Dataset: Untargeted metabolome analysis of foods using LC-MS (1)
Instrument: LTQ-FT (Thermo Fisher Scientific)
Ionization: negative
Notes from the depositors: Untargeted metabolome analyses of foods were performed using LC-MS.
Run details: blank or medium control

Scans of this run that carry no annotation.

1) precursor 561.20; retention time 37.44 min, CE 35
m/z,Height
446.89,14
480.74,7
482.55,13
487.25,8
498.62,14
509.44,25
512.45,12
514.82,100
515.59,10
516.73,11
517.54,8
529.51,23
542.84,44
543.64,25

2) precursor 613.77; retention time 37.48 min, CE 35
m/z,Height
296.30,13
477.57,19
508.33,13
523.97,18
529.63,14
551.04,44
567.07,11
567.73,20
569.56,14
577.52,76
582.87,17
590.32,100
593.38,14
596.04,64

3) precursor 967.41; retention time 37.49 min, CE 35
m/z,Height
806.10,14
807.01,100
877.58,19
890.78,21
933.14,93
958.68,11
967.28,12

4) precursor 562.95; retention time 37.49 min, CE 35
m/z,Height
470.05,37
491.24,14
496.84,97
498.24,34
500.31,39
517.18,88
518.86,11
526.33,18
545.15,100

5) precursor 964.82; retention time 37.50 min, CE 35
m/z,Height
656.11,21
750.51,18
791.42,61
920.67,100
947.03,51
947.67,34

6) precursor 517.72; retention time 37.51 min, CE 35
m/z,Height
409.54,35
427.04,35
442.93,70
449.90,25
452.97,58
454.43,59
455.97,28
458.47,75
471.32,61
472.48,100
473.62,41
499.21,92
499.90,38
509.44,18

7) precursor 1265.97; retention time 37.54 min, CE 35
m/z,Height
459.98,30
869.26,9
1005.65,10
1085.22,7
1106.02,100
1252.63,21

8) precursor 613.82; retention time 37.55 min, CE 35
m/z,Height
327.94,29
329.33,17
466.06,40
503.69,50
510.86,78
523.94,23
546.96,31
552.19,32
560.34,100
566.03,30
588.41,25
591.50,47
595.95,94
596.87,27

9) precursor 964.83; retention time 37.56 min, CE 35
m/z,Height
750.03,31
851.39,62
855.18,97
888.66,45
918.36,100
919.43,97
920.28,29

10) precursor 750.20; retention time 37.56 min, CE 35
m/z,Height
493.94,13
608.83,9
658.03,10
660.27,14
687.78,8
703.15,42
706.82,63
732.00,28
732.82,100

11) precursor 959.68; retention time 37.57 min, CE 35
m/z,Height
894.91,38
931.53,8
932.31,49
936.09,100

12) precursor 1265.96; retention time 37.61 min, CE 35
m/z,Height
906.25,10
1105.95,100
1202.62,14
1221.35,9
1245.94,13

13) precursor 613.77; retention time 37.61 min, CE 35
m/z,Height
443.31,16
520.46,18
522.61,38
536.59,26
550.05,17
566.99,14
567.93,100
570.74,15
576.68,17
583.30,15
584.86,30
595.35,64
601.27,43
604.86,18

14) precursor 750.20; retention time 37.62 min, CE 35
m/z,Height
367.24,19
660.73,15
661.36,6
680.80,5
688.43,7
699.78,100
704.06,30
731.46,13
732.67,30
740.84,13

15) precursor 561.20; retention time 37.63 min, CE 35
m/z,Height
186.07,19
414.98,15
471.80,49
515.66,55
517.09,100
525.05,43
528.80,10
541.07,22
542.79,64
543.94,14

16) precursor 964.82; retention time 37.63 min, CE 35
m/z,Height
316.13,27
849.27,34
921.26,14
937.29,100
946.00,59
946.93,35
951.47,99

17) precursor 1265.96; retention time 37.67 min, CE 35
m/z,Height
1005.94,16
1106.15,100
1251.84,12

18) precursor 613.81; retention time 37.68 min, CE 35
m/z,Height
280.99,32
507.78,62
523.82,39
568.22,84
569.82,70
571.13,16
577.61,34
582.88,100
583.57,28
594.64,91
595.57,64
598.79,30
599.46,32
604.37,46

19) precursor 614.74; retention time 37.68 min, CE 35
m/z,Height
357.84,16
464.46,31
466.42,19
468.81,9
485.62,23
499.15,30
526.72,12
567.99,9
568.94,65
572.76,12
587.11,100
592.17,7
596.93,57
605.83,9

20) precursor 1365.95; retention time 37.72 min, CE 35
m/z,Height
1336.28,100

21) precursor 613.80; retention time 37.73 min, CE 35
m/z,Height
271.24,10
345.11,27
357.02,9
428.23,19
525.40,19
567.21,21
568.00,100
569.55,15
570.74,9
571.92,19
575.89,17
585.15,9
613.61,8

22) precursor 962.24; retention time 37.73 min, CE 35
m/z,Height
862.63,32
893.91,41
915.76,10
916.39,31
925.65,100
944.91,97
962.09,10

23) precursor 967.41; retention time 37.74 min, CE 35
m/z,Height
905.29,55
909.57,30
944.08,49
950.11,100
967.48,31

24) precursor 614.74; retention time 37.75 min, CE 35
m/z,Height
342.17,19
410.15,7
525.02,6
543.71,14
549.86,20
567.27,9
568.89,79
574.73,9
584.23,6
596.42,100
606.12,6

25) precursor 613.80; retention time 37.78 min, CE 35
m/z,Height
467.98,43
507.72,29
523.74,62
524.67,35
545.34,40
556.93,69
560.04,42
566.84,61
568.12,28
571.97,30
588.89,100
591.30,49
604.31,88

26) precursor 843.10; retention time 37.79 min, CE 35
m/z,Height
754.58,8
755.85,8
769.70,32
797.70,10
813.68,74
825.03,100
834.15,33

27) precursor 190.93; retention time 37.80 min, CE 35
m/z,Height
146.88,100
173.05,31

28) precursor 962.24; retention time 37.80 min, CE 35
m/z,Height
783.49,27
816.51,78
842.05,19
843.49,34
844.15,50
862.42,35
889.50,79
892.10,59
906.61,100
943.42,30

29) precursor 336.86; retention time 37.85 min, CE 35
m/z,Height
146.92,7
190.87,100
262.83,7
290.98,8
292.86,89
319.10,7

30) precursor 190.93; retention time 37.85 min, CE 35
m/z,Height
146.76,100
173.04,27

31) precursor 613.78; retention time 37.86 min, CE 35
m/z,Height
496.40,24
513.47,35
551.32,51
551.95,15
562.37,22
567.92,100
569.88,15
571.40,87
577.86,16
588.86,42
604.13,86
605.30,47

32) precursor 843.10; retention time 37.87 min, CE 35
m/z,Height
443.14,21
554.17,28
750.83,12
752.50,17
755.07,33
775.08,14
796.27,100
797.38,61
798.70,45
809.90,44
824.80,30
825.61,30
834.88,37
843.24,17

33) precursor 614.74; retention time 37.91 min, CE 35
m/z,Height
267.10,68
519.37,47
527.00,36
546.43,59
568.27,78
569.19,94
571.56,70
589.58,36
590.93,43
596.28,89
598.96,100
605.24,83
606.56,51
615.10,70

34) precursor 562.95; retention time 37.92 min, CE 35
m/z,Height
320.14,24
330.02,31
371.37,28
473.31,30
476.95,17
515.14,58
515.82,27
517.00,100
518.32,50
533.49,34
540.18,46
544.90,70
545.85,35
555.04,68

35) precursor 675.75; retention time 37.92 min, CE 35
m/z,Height
314.08,18
376.06,28
425.83,13
487.81,42
585.79,23
629.68,65
642.62,40
649.27,33
652.59,99
658.21,100
666.11,27
666.79,43

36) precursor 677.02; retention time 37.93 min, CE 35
m/z,Height
421.38,23
469.02,54
531.87,19
548.77,36
591.33,42
602.91,18
630.47,64
632.28,20
633.63,35
647.16,100
654.03,74
658.67,47

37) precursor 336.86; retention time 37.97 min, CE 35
m/z,Height
143.92,7
146.88,24
190.92,100
249.18,13
255.22,5
291.15,27
292.95,49
333.14,7

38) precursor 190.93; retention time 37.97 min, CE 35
m/z,Height
146.88,100
172.98,44

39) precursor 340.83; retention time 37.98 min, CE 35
m/z,Height
265.11,6
278.82,5
294.91,52
296.87,100
297.60,4
312.78,13
322.76,37

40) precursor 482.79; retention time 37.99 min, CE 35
m/z,Height
281.24,15
336.82,59
339.35,14
366.09,26
379.89,31
391.49,7
424.11,7
436.04,31
437.02,100
439.14,14
460.63,46
464.96,69
473.27,63
474.81,39

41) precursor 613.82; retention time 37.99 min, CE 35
m/z,Height
467.88,10
513.01,8
520.44,11
535.54,83
542.40,28
545.12,37
551.89,21
556.63,16
567.46,100
568.08,66
590.41,8
596.30,40

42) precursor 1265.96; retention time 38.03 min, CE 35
m/z,Height
470.19,6
1105.93,100
1205.87,13
1221.74,5

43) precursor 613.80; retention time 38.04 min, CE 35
m/z,Height
177.77,35
517.01,15
527.11,28
528.82,14
540.05,25
546.96,62
568.06,61
568.83,40
591.82,80
595.60,100
596.42,35
602.43,12

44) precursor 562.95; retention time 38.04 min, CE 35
m/z,Height
284.82,31
418.94,36
477.03,17
489.17,21
516.92,88
517.69,26
518.64,100
525.08,12
542.25,43
544.99,73
545.66,15
553.43,75

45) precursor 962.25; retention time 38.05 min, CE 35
m/z,Height
889.79,38
907.53,100
930.95,21
944.40,29

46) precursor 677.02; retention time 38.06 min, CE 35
m/z,Height
614.51,90
630.96,100
644.39,78
649.05,12
658.81,94
660.66,22
667.92,14

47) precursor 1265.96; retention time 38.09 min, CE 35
m/z,Height
906.47,46
1106.17,100

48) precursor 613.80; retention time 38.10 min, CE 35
m/z,Height
364.73,8
399.54,12
462.06,31
466.23,19
526.94,10
535.13,25
557.11,34
567.34,44
569.26,9
590.43,19
591.18,100
594.93,18
596.89,15
605.70,40

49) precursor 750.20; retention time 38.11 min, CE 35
m/z,Height
284.02,8
493.30,14
560.21,17
564.35,14
653.75,11
682.04,12
703.56,31
705.42,50
714.18,12
729.17,29
731.84,51
732.94,100
750.50,24

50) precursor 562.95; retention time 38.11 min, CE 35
m/z,Height
370.00,28
472.99,24
475.95,58
489.16,36
494.87,76
498.93,16
505.96,17
517.11,80
518.99,24
526.85,18
539.77,64
542.86,40
544.84,100
554.91,67

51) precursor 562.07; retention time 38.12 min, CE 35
m/z,Height
433.13,14
471.99,18
477.14,20
488.99,23
492.82,14
494.18,11
515.22,20
516.20,50
518.58,46
524.62,47
530.27,75
538.33,47
543.77,100
544.84,68

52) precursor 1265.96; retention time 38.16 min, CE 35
m/z,Height
1006.14,7
1106.00,100
1238.88,11

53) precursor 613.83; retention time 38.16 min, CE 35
m/z,Height
483.01,32
501.75,15
551.36,14
552.17,12
558.83,17
567.23,34
567.89,17
569.62,41
570.72,17
584.11,18
593.98,15
595.86,100
605.38,23
613.68,11

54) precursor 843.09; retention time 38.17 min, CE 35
m/z,Height
747.14,34
778.57,23
819.61,53
824.62,28
827.93,100

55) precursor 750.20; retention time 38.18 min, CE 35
m/z,Height
634.26,31
635.52,20
661.34,32
662.01,10
676.76,12
681.29,38
691.37,55
699.82,65
705.62,33
725.03,16
731.48,100
733.28,38
734.84,10
737.76,29

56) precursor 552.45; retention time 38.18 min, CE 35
m/z,Height
448.08,22
464.35,28
468.68,18
483.88,19
506.07,77
507.50,56
522.00,39
528.96,55
529.92,53
533.45,24
534.13,100
534.97,38
543.16,67
543.93,22

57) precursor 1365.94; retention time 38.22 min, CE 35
m/z,Height
653.43,100

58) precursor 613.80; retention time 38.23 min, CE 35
m/z,Height
512.61,32
552.93,14
568.13,100
569.01,26
581.52,22
590.14,48
591.15,60
595.31,29
596.62,18
603.92,17
604.58,17
605.34,19
609.57,32
613.71,20

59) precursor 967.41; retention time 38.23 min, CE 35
m/z,Height
807.36,59
835.79,70
906.17,34
914.42,100
948.81,13
949.54,57

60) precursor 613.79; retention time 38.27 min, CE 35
m/z,Height
248.94,37
502.07,29
517.20,100
521.13,43
523.13,43
523.94,80
558.55,21
573.95,42
577.35,26
582.82,55
583.45,15
588.85,30
597.07,14
605.33,38

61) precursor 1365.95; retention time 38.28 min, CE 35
m/z,Height
961.52,29
1135.94,30
1273.72,100

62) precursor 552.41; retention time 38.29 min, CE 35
m/z,Height
328.22,17
359.02,21
391.21,17
406.95,10
453.02,15
455.58,11
480.53,9
495.04,34
505.33,20
506.79,49
529.04,14
533.77,100
542.95,76
543.70,19

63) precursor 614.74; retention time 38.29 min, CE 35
m/z,Height
468.34,43
480.62,20
521.83,24
524.13,20
525.23,46
567.84,77
568.88,50
571.07,38
585.60,77
591.41,100
596.12,34
604.94,38
612.13,18
614.59,29

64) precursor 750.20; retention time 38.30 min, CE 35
m/z,Height
615.96,11
653.92,29
665.87,52
703.76,51
704.65,54
718.22,36
722.74,58
728.30,22
731.89,100
749.91,60

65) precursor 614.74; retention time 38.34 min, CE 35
m/z,Height
312.20,100
520.94,24
539.50,97
544.37,23
546.74,59
551.20,34
569.00,64
571.16,35
582.39,91
584.17,46
595.13,27
597.02,82
599.07,20
605.93,94

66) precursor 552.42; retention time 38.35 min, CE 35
m/z,Height
452.89,31
478.75,15
480.11,27
484.54,17
494.79,37
502.22,65
506.11,55
507.16,41
508.16,44
515.09,22
534.00,99
535.08,100
542.11,27
543.91,57

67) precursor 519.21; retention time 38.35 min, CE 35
m/z,Height
316.35,21
432.09,13
434.17,10
450.74,27
473.25,100
475.84,11
488.43,14
500.63,35
501.52,12
509.65,40
510.41,36

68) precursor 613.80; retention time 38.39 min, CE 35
m/z,Height
221.09,8
545.79,35
548.96,9
553.48,16
567.03,9
568.04,24
568.71,40
584.25,34
586.68,10
593.58,100
595.26,15
596.04,25
599.02,43
603.57,41

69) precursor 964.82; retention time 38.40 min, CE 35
m/z,Height
899.67,100
900.76,16
918.24,20
927.13,52

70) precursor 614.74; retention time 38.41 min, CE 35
m/z,Height
468.60,43
471.14,17
505.80,14
517.01,25
546.77,28
568.57,100
570.79,24
577.82,19
585.25,29
591.90,39
596.61,78
597.26,21
599.42,94
605.91,28

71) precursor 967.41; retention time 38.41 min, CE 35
m/z,Height
773.42,27
807.05,26
847.84,50
887.97,26
920.89,18
934.02,34
934.89,92
939.49,52
948.61,100

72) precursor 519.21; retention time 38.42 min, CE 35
m/z,Height
263.02,27
373.24,49
445.91,36
472.84,18
473.78,41
478.04,28
501.15,100

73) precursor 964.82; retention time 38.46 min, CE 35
m/z,Height
886.63,26
918.74,100
934.33,29
937.77,11
943.56,14
945.87,28

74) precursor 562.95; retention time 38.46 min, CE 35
m/z,Height
288.91,7
390.93,6
420.92,7
433.53,13
473.05,8
474.71,9
494.63,25
516.81,100
517.64,7
519.61,27
521.03,6
533.93,31
543.03,13
545.08,17

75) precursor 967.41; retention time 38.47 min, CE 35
m/z,Height
807.09,39
921.08,76
929.02,23
949.78,89
967.44,100

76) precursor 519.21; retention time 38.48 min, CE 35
m/z,Height
355.72,14
360.95,38
406.72,36
421.92,19
425.33,20
472.77,73
473.52,35
475.01,100
475.73,20
488.68,18
490.99,20
493.73,29
501.95,16
518.84,23

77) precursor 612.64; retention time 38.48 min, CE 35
m/z,Height
332.12,11
493.57,19
521.81,13
523.35,32
527.81,45
557.99,13
566.68,100
574.74,19
576.84,15
584.74,24
590.72,21
594.85,42
597.49,15
612.69,13

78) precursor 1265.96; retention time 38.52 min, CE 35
m/z,Height
1006.03,44
1105.98,100
1161.93,24
1235.35,12

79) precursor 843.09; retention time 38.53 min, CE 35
m/z,Height
271.16,24
699.30,11
713.04,16
729.27,17
753.88,28
767.41,49
781.76,28
787.67,18
796.76,70
797.76,39
801.88,50
810.70,18
824.55,100

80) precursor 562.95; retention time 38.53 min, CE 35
m/z,Height
233.23,15
470.60,11
474.45,19
489.31,49
491.88,24
500.72,25
516.97,60
518.88,45
519.60,22
532.60,25
536.00,26
544.94,100
553.81,31
563.10,20

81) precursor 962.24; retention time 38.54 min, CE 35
m/z,Height
553.35,29
741.16,25
915.59,39
934.62,56
943.49,100

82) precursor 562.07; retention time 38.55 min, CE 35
m/z,Height
465.09,10
472.75,11
488.83,12
499.70,28
516.25,24
518.28,100
544.39,22
545.79,38
547.62,14

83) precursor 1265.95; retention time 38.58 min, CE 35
m/z,Height
1092.71,4
1106.00,100
1183.86,11
1225.28,11

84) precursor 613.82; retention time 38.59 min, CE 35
m/z,Height
326.00,28
485.83,50
504.03,56
530.06,23
551.01,34
551.88,62
573.58,29
576.83,40
592.08,49
592.73,23
594.14,73
595.79,100
596.98,48
604.47,31

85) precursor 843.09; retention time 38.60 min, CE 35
m/z,Height
570.57,14
701.86,28
704.61,11
721.04,100
778.90,13
796.45,37
797.32,41
810.52,75
815.19,26
820.50,65
821.49,16
824.61,36

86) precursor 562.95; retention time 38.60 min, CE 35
m/z,Height
254.22,8
316.30,37
346.93,26
431.76,66
473.53,19
504.99,13
516.94,9
519.24,73
522.69,24
527.34,18
543.28,28
544.85,100
545.90,24
562.75,65

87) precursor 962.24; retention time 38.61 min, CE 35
m/z,Height
713.92,30
944.01,28
953.16,100
955.09,11

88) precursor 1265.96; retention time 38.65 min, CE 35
m/z,Height
1105.98,100
1113.85,7

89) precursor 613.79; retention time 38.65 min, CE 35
m/z,Height
366.97,25
443.33,16
521.90,15
527.86,34
557.76,66
567.74,49
569.79,16
590.89,11
595.69,100

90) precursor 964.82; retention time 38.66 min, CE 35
m/z,Height
872.59,56
929.12,29
946.73,54
949.57,100

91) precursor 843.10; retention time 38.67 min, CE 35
m/z,Height
750.82,15
752.91,10
778.55,9
780.96,12
786.71,11
811.64,5
819.61,100
822.80,21
843.47,9
